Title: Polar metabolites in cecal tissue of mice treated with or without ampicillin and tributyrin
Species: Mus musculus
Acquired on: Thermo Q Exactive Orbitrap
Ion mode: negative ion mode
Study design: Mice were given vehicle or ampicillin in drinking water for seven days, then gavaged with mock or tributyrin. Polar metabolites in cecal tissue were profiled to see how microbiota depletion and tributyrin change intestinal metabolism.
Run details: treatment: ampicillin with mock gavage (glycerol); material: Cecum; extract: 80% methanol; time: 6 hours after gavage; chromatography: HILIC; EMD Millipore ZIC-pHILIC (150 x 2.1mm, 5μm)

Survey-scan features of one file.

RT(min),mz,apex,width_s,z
13.34,167.013,1.2e5,13,-
13.34,94.981,6.9e4,23,-
13.34,193.024,5.6e4,23,-
13.34,252.066,5.3e4,15,-
13.34,171.041,4.7e4,11,-
13.34,159.041,4.7e4,10,-
13.34,195.051,4.5e4,39,-
13.34,569.116,6.0e4,17,1
13.34,472.179,5.4e4,17,1
13.37,206.031,3.5e5,28,-
13.37,88.004,2.0e5,30,-
13.37,72.993,1.8e5,172,-
13.37,298.114,1.4e5,13,-
13.37,294.993,9.4e4,21,-
13.37,137.987,8.9e4,17,-
13.37,189.088,8.2e4,13,-
13.37,300.039,8.1e4,30,-
13.37,313.057,6.9e4,19,-
13.37,162.041,6.5e4,39,-
13.37,86.025,6.3e4,68,-
13.37,127.999,5.7e4,36,-
13.37,208.054,5.2e4,17,-
13.37,228.064,4.7e4,25,-
13.40,310.078,4.3e5,13,1
13.40,292.067,3.7e5,13,1
13.40,209.030,2.8e5,57,1
13.40,112.988,2.8e5,15,-
13.40,113.025,2.1e5,70,-
13.40,130.023,1.8e5,38,1
13.40,174.013,1.3e5,19,1
13.40,133.014,1.2e5,15,-
13.40,271.103,9.5e4,10,-
13.40,60.009,9.2e4,70,-
13.40,200.068,8.9e4,13,-
13.40,175.072,8.6e4,15,-
13.40,283.068,7.8e4,11,-
13.40,309.094,7.3e4,11,-
13.40,236.005,6.3e4,15,-
13.40,243.062,5.3e4,15,-
13.40,99.045,4.9e4,17,-
13.40,218.031,4.8e4,17,-
13.43,59.014,4.2e5,11,-
13.43,213.976,2.8e5,13,-
13.43,254.015,1.6e5,15,-
13.43,143.035,1.6e5,19,-
13.43,245.114,1.3e5,13,-
13.43,94.030,1.1e5,19,-
13.43,119.048,8.7e4,13,-
13.43,193.035,8.4e4,66,-
13.43,259.091,6.6e4,11,-
13.43,130.015,6.4e4,30,-
13.43,92.048,5.7e4,17,-
13.43,77.029,5.3e4,13,-
13.43,100.012,4.7e4,13,-
13.44,486.195,1.5e5,11,1
13.44,665.173,1.5e5,31,1
13.44,535.110,1.2e5,15,-
13.44,460.168,7.0e4,11,1
13.46,186.038,1.3e5,11,-
13.46,123.902,1.2e5,19,-
13.46,152.996,1.2e5,11,-
13.46,125.900,5.4e4,11,-
13.46,122.072,5.4e4,15,-
13.47,563.142,1.3e5,17,1
13.47,591.253,1.1e5,15,1
13.50,140.072,1.0e5,19,-
13.50,166.062,5.6e4,17,-
13.50,306.100,5.3e4,21,-
13.50,318.100,4.5e4,10,-
13.50,533.173,1.2e5,13,1
13.50,519.157,8.7e4,13,1
13.53,383.083,4.4e5,13,1
13.53,221.067,1.7e5,23,-
13.53,262.074,9.4e4,15,-
13.53,365.073,6.5e4,11,-
13.53,184.062,6.1e4,32,-
13.53,222.050,5.2e4,10,-
13.53,84.991,4.5e4,25,-
13.53,510.195,4.3e5,11,1
13.56,163.074,4.0e5,25,-
13.56,270.946,2.0e5,23,-
13.56,383.120,1.9e5,11,-
13.56,181.029,1.9e5,19,-
13.56,355.125,1.5e5,15,1
13.56,327.057,1.2e5,13,-
13.56,139.023,6.5e4,17,-
13.56,435.051,4.9e4,11,-
13.56,203.093,4.8e4,15,-
13.57,491.163,2.2e5,13,1
13.57,547.155,8.8e4,17,1
13.59,149.046,4.7e5,23,1
13.59,211.001,2.6e5,15,-
13.59,335.079,2.2e5,15,1
13.59,73.002,2.0e5,32,-
13.59,140.919,1.3e5,15,-
13.59,379.105,1.1e5,15,-
13.59,371.120,9.8e4,13,-
13.59,327.094,8.0e4,13,-
13.59,270.982,6.1e4,13,-
13.59,272.980,5.4e4,15,-
13.59,365.090,5.3e4,11,-
13.59,334.083,5.1e4,11,-
13.60,601.176,2.4e5,13,1
13.60,555.174,2.0e5,13,1
13.60,535.189,1.7e5,17,1
13.60,536.130,6.0e4,15,1
13.60,567.134,5.3e4,13,1
13.62,155.066,2.8e5,25,-
13.62,142.917,1.2e5,19,-
13.62,309.064,1.1e5,15,-
13.62,278.057,7.0e4,13,-
13.62,187.109,5.4e4,15,-
13.62,154.018,4.8e4,11,-
13.63,499.148,2.4e5,15,1
13.63,543.175,2.2e5,30,1
13.63,491.094,6.7e4,10,1
13.63,513.076,4.8e4,11,1
13.63,498.152,4.6e4,15,-
13.65,279.053,3.8e5,11,1
13.65,392.105,6.0e4,27,-
13.69,393.098,1.2e5,29,-
13.69,808.120,1.1e5,15,1
13.69,587.161,1.1e5,15,1
13.72,323.079,4.6e5,17,1
13.72,172.062,2.4e5,17,-
13.72,272.944,1.9e5,23,-
13.72,359.085,1.1e5,11,-
13.72,322.083,1.1e5,15,-
13.72,364.049,1.0e5,10,-
13.72,413.072,1.0e5,11,-
13.75,134.895,3.6e5,27,-
13.75,216.781,1.6e5,11,-
13.75,212.786,1.1e5,10,-
13.75,173.082,9.8e4,15,-
13.75,63.962,8.5e4,23,-
13.75,303.058,8.4e4,10,-
13.75,218.778,8.1e4,10,-
13.75,260.980,8.1e4,13,-
13.75,248.945,6.6e4,10,-
13.75,267.072,6.5e4,36,-
13.75,366.046,5.7e4,13,-
13.75,212.021,5.6e4,13,-
13.75,368.045,5.0e4,8,-
13.75,239.004,4.9e4,17,-
13.75,110.899,4.7e4,13,-
13.78,108.013,4.5e5,17,-
13.78,367.105,2.7e5,13,-
13.78,347.103,2.6e5,13,1
13.78,84.009,2.6e5,107,-
13.78,359.048,2.4e5,13,-
13.78,92.928,2.2e5,13,-
13.78,214.783,1.7e5,11,-
13.78,94.925,1.6e5,13,-
13.78,174.041,1.3e5,17,-
13.78,333.069,1.1e5,11,-
13.78,258.982,9.0e4,17,-
13.78,246.947,7.4e4,10,-
13.78,102.957,7.4e4,21,-
13.78,246.057,5.6e4,11,-
13.79,509.138,8.2e4,10,1
13.81,377.086,4.3e5,13,1
13.81,176.826,3.3e5,11,-
13.81,347.085,3.1e5,11,-
13.81,189.004,2.3e5,17,-
13.81,168.018,1.4e5,13,-
13.81,136.892,1.2e5,28,-
13.81,353.090,1.0e5,17,-
13.81,387.115,9.2e4,17,-
13.81,108.902,9.1e4,13,-
13.81,326.099,8.8e4,10,-
13.81,371.083,8.5e4,13,-
13.81,208.935,7.4e4,10,-
13.81,366.109,6.6e4,11,-
13.81,359.119,6.4e4,13,-
13.81,136.051,6.1e4,8,-
13.81,148.950,4.6e4,13,-
13.81,55.019,4.4e4,15,-
13.82,521.173,1.3e5,13,1
13.82,521.122,1.1e5,15,1
13.82,533.137,8.4e4,13,1
13.85,283.030,4.8e5,11,-
13.85,320.092,4.5e5,13,1
13.85,205.052,4.3e5,13,-
13.85,57.034,4.3e5,21,-
13.85,112.988,3.2e5,19,-
13.85,228.009,2.4e5,17,-
13.85,82.972,2.3e5,19,-
13.85,161.009,2.1e5,21,-
13.85,105.019,1.6e5,15,-
13.85,115.004,1.6e5,23,-
13.85,379.069,1.1e5,15,-
13.85,181.966,1.0e5,15,-
13.85,264.055,1.0e5,8,-
13.85,282.033,8.6e4,11,-
13.85,377.059,8.5e4,11,-
13.85,341.109,8.4e4,8,-
13.85,175.828,8.1e4,11,-
13.85,275.054,7.6e4,11,-
13.85,219.051,7.0e4,11,-
13.85,316.097,6.7e4,11,-
13.85,286.978,6.2e4,8,-
13.85,178.978,5.6e4,11,-
13.85,280.104,5.3e4,17,-
13.85,144.067,5.1e4,40,-
13.85,349.090,4.6e4,15,-
13.85,541.122,6.1e4,17,1
13.88,83.014,2.4e5,21,-
13.88,158.082,1.3e5,13,-
13.88,214.997,8.1e4,19,-
13.88,204.056,6.7e4,13,-
13.88,148.052,5.5e4,10,-
13.88,202.072,4.8e4,15,-
13.88,529.159,1.6e5,30,1
13.88,521.034,1.3e5,10,1
13.88,449.107,1.1e5,15,-
13.88,471.080,9.5e4,11,1
13.88,539.105,7.5e4,19,1
13.88,537.008,7.0e4,10,1
13.88,527.051,5.7e4,17,1
13.88,610.165,4.7e4,44,1
13.91,132.868,3.3e5,23,-
13.91,134.865,1.6e5,23,-
13.91,136.863,8.7e4,19,-
13.91,263.044,4.7e4,15,-
13.91,249.061,4.5e4,15,-
13.91,445.107,2.6e5,11,1
13.91,771.064,8.9e4,8,1
13.91,646.050,5.9e4,8,-
13.91,469.140,4.9e4,17,-
13.94,391.101,4.3e5,29,-
13.94,313.057,1.2e5,17,-
13.94,250.093,9.0e4,15,-
13.94,304.071,7.1e4,11,-
13.94,321.082,6.7e4,13,-
13.94,127.006,5.3e4,6,-
13.94,135.895,4.8e4,21,-
13.95,495.076,6.2e4,11,1
13.95,613.051,6.2e4,15,1
13.95,459.099,4.7e4,11,1
13.95,450.107,4.5e4,15,-
13.97,83.025,3.4e5,38,-
13.97,281.088,3.4e5,13,-
13.97,107.036,3.1e5,13,-
13.97,152.872,2.3e5,17,-
13.97,123.962,2.1e5,6,-
13.97,294.993,2.0e5,21,-
13.97,110.036,1.3e5,21,-
13.97,290.088,9.7e4,9,-
13.97,92.026,9.1e4,15,-
13.97,254.034,8.3e4,34,-
13.97,65.998,7.3e4,8,-
13.97,223.109,4.4e4,9,-
13.98,555.138,1.6e5,13,1
14.00,121.030,2.6e5,116,-
14.00,355.124,8.6e4,17,-
14.01,468.140,2.1e5,19,-
14.01,538.145,5.7e4,21,-
14.01,508.111,5.2e4,19,-
14.01,584.113,4.9e4,15,1
14.04,242.034,4.0e5,15,-
14.04,401.130,3.7e5,15,1
14.04,63.962,9.2e4,13,-
14.04,309.102,7.2e4,15,-
14.04,433.113,6.8e4,13,-
14.07,106.981,9.8e4,19,-
14.07,252.063,6.1e4,9,-
14.10,250.020,1.3e5,15,-
14.10,668.057,2.8e5,13,1
14.10,793.072,2.3e5,13,1
14.13,348.087,1.9e5,15,-
14.13,124.097,1.1e5,15,-
14.13,270.076,5.0e4,9,-
14.13,559.169,5.8e4,13,1
14.13,473.102,4.5e4,15,1
14.16,123.962,4.0e5,13,-
14.16,288.120,2.6e5,15,-
14.16,81.953,1.6e5,19,-
14.16,111.947,1.6e5,19,-
14.16,80.965,7.1e4,19,-
14.16,166.029,6.7e4,13,-
14.17,465.128,7.5e4,15,-
14.17,874.597,4.5e4,23,1
14.19,191.995,8.6e4,30,-
14.19,340.115,8.6e4,17,-
14.19,287.088,5.2e4,79,-
14.19,171.078,4.9e4,68,-
14.19,413.135,4.8e4,8,-
14.22,214.049,5.9e4,11,-
14.25,211.001,1.2e5,11,-
14.25,306.048,4.7e4,11,-
14.29,369.084,9.6e4,10,-
14.29,166.023,6.2e4,52,-
14.29,99.020,5.6e4,43,-
14.29,331.072,4.5e4,19,-
14.32,230.013,1.2e5,17,-
14.32,138.987,7.8e4,15,-
14.32,116.047,6.4e4,11,-
14.32,143.035,5.0e4,141,-
14.32,235.044,4.5e4,13,-
14.32,493.047,6.0e4,19,1
14.35,123.902,1.5e5,54,-
14.35,339.074,1.2e5,11,-
14.35,365.053,8.5e4,13,-
14.35,298.024,5.2e4,13,-
14.35,239.140,5.2e4,66,-
14.36,771.064,8.6e4,11,1
14.36,646.050,5.8e4,11,1
14.38,269.014,2.5e5,13,-
14.38,103.999,2.4e5,41,-
14.38,191.037,1.8e5,15,-
14.38,316.034,1.7e5,21,-
14.38,389.073,1.5e5,15,-
14.38,168.043,5.5e4,11,-
14.38,114.056,5.5e4,23,-
14.38,360.087,4.8e4,11,-
14.38,184.062,4.8e4,21,-
14.38,229.083,4.5e4,15,-
14.39,521.034,1.2e5,10,1
14.39,537.008,6.3e4,10,1
14.41,75.009,3.3e5,38,-
14.41,59.014,3.2e5,10,-
14.41,271.004,2.0e5,12,-
14.41,83.014,1.8e5,11,-
14.41,275.089,1.5e5,12,-
14.41,205.072,1.5e5,19,-
14.41,327.087,1.4e5,13,-
14.41,196.000,1.4e5,17,-
14.41,163.025,1.0e5,103,-
14.41,314.019,7.7e4,15,-
14.41,286.978,7.1e4,13,-
14.41,164.984,6.2e4,19,-
14.41,268.018,5.5e4,12,-
14.42,464.108,5.7e4,15,-
14.42,515.143,5.0e4,26,-
14.45,117.019,3.9e5,39,-
14.45,71.014,3.8e5,30,-
14.45,57.034,3.5e5,39,-
14.45,119.035,1.8e5,45,-
14.45,264.109,1.5e5,17,1
14.45,217.016,1.5e5,23,-
14.45,245.078,1.4e5,13,-
14.45,161.009,1.3e5,34,-
14.45,254.015,1.3e5,13,-
14.45,231.099,1.3e5,12,-
14.45,144.006,1.2e5,21,-
14.45,206.031,1.1e5,21,-
14.45,95.025,1.0e5,19,-
14.45,205.035,8.8e4,13,-
14.45,140.072,7.9e4,23,-
14.45,88.004,7.6e4,49,-
14.45,262.014,7.3e4,13,-
14.45,105.017,6.2e4,24,-
14.45,230.067,6.0e4,17,-
14.45,226.012,6.0e4,13,-
14.45,174.013,5.4e4,19,-
14.45,175.061,4.5e4,17,-
14.48,114.020,2.3e5,13,-
14.48,60.009,1.2e5,50,-
14.48,88.988,9.5e4,64,-
14.48,86.025,5.6e4,37,-
14.48,278.043,4.9e4,8,-
14.48,628.178,7.5e4,19,1
14.51,209.067,6.5e4,13,-
14.51,237.062,5.9e4,15,-
14.51,383.047,5.6e4,15,-
14.51,199.034,4.4e4,8,-
14.52,644.148,6.0e4,13,-
14.54,273.029,1.5e5,17,-
14.54,180.067,6.6e4,15,-
14.57,129.039,7.7e4,39,-
14.57,224.057,5.0e4,11,-
14.57,318.077,4.9e4,15,-
14.58,787.118,1.7e5,13,1
14.58,503.120,1.6e5,24,1
14.58,541.122,5.4e4,17,-
14.58,488.089,4.7e4,13,1
14.58,443.122,4.5e4,15,1
14.60,299.025,4.7e5,13,1
14.60,298.029,1.1e5,13,-
14.60,245.093,1.0e5,15,-
14.60,369.084,7.1e4,13,-
14.60,145.052,6.2e4,15,-
14.60,159.066,4.9e4,21,-
14.61,509.094,8.6e4,17,1
14.63,221.047,3.8e5,18,-
14.63,59.014,2.0e5,5,-
14.63,108.042,1.8e5,7,-
14.63,225.099,5.4e4,15,-
14.64,690.115,9.8e4,15,1
14.64,451.087,6.8e4,16,1
14.64,499.038,5.2e4,15,1
14.66,391.109,1.1e5,13,-
14.66,220.051,1.1e5,17,-
14.66,425.091,6.6e4,11,-
14.66,238.025,5.0e4,15,-
14.67,545.153,4.3e5,15,1
14.67,466.101,4.2e5,11,1
14.67,502.073,2.5e5,11,-
14.67,556.165,1.8e5,16,1
14.67,465.104,1.1e5,11,-
